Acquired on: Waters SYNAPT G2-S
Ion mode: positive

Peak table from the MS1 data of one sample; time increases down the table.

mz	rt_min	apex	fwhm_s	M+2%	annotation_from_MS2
136.076	2.27	1.3e5	13	-
129.067	2.27	1.2e5	17	-
247.108	2.27	1.0e5	20	-
147.077	2.27	7.0e4	13	-
243.134	2.27	1.7e4	17	-
344.207	2.27	1.5e4	17	-
330.192	2.27	1.3e4	17	-
300.181	2.27	1.2e4	12	-
225.072	2.27	1.1e4	17	-
267.122	2.27	1.0e4	24	-
401.142	2.27	8.0e3	37	-
271.076	2.27	7.2e3	41	-
152.033	2.27	6.1e3	25	-
154.087	2.27	5.6e3	29	-
174.055	2.27	3.3e3	46	-
441.137	2.27	2.3e3	29	-
285.125	2.27	2.2e3	17	-
118.066	2.33	3.7e5	17	-
177.055	2.33	6.4e4	17	-
202.048	2.33	6.3e4	20	-
123.045	2.33	2.4e4	25	-
274.069	2.33	1.4e4	12	-
164.071	2.33	1.2e4	17	-
152.071	2.33	1.1e4	20	-
309.083	2.33	6.9e3	20	-
149.060	2.33	6.3e3	17	-
397.110	2.33	5.5e3	20	-
130.066	2.41	3.9e4	16	-
229.105	2.41	9.1e3	24	-
158.061	2.41	8.1e3	24	-
326.196	2.41	4.2e3	32	-
259.109	2.41	2.3e3	37	-
182.058	2.41	2.3e3	24	-
302.196	2.47	7.7e4	17	-
283.115	2.47	6.7e4	17	-
146.061	2.47	1.3e4	17	-
316.212	2.47	9.2e3	17	-
423.162	2.47	7.7e3	25	-
427.193	2.47	7.4e3	17	-
107.050	2.47	4.0e3	29	-
353.084	2.47	3.5e3	20	-
469.202	2.47	3.4e3	25	-
323.074	2.47	3.4e3	34	-
311.182	2.47	3.1e3	25	-
209.080	2.47	2.1e3	44	-
207.138	2.47	2.1e3	12	-
411.162	2.53	6.1e4	29	-
367.136	2.53	1.7e4	15	-
239.089	2.53	9.8e3	15	-
269.136	2.53	7.2e3	15	-
381.116	2.53	6.8e3	15	-
135.117	2.53	5.0e3	15	-
191.106	2.53	4.0e3	24	-
365.121	2.53	2.4e3	34	-
291.121	2.53	2.3e3	12	-
161.060	2.53	2.2e3	17	-
465.172	2.53	2.1e3	15	-
225.110	2.61	2.4e5	17	-
369.152	2.61	1.8e5	17	-
374.084	2.61	3.4e4	17	-
130.050	2.61	2.3e4	17	-
328.212	2.61	1.8e4	20	-
149.097	2.61	9.0e3	17	-
443.189	2.61	8.3e3	46	-
230.079	2.61	7.3e3	29	-
334.092	2.61	7.3e3	13	-
323.105	2.61	6.8e3	25	-
471.219	2.61	6.5e3	20	-
247.093	2.61	4.9e3	24	-
107.086	2.61	4.8e3	17	-
180.102	2.61	4.5e3	17	-
167.107	2.61	4.0e3	17	-
373.147	2.61	2.4e3	49	-
331.135	2.61	2.1e3	29	-
413.146	2.61	2.1e3	17	-
330.227	2.67	3.1e4	17	-
241.105	2.67	3.1e4	17	-
387.126	2.67	9.0e3	17	-
289.088	2.67	7.2e3	20	-
425.141	2.67	6.8e3	22	-
266.103	2.67	6.5e3	25	-
170.060	2.67	3.0e3	17	-
293.136	2.67	2.2e3	24	-
119.086	2.67	2.2e3	49	-
235.170	2.75	5.8e4	17	-
199.022	2.75	2.1e4	17	-
237.074	2.75	2.0e4	12	-
177.128	2.75	1.6e4	17	-
429.212	2.75	1.1e4	20	-
217.160	2.75	7.7e3	25	-
452.196	2.75	5.9e3	17	-
294.170	2.75	2.9e3	25	-
193.123	2.75	2.1e3	22	-
232.986	2.80	7.2e4	12	-
148.076	2.80	1.9e4	17	-	C9H10NO+
226.969	2.80	1.7e4	15	-
267.995	2.80	9.1e3	15	-
179.987	2.80	6.9e3	15	-
151.076	2.80	5.1e3	17	-
163.007	2.80	4.8e3	15	-
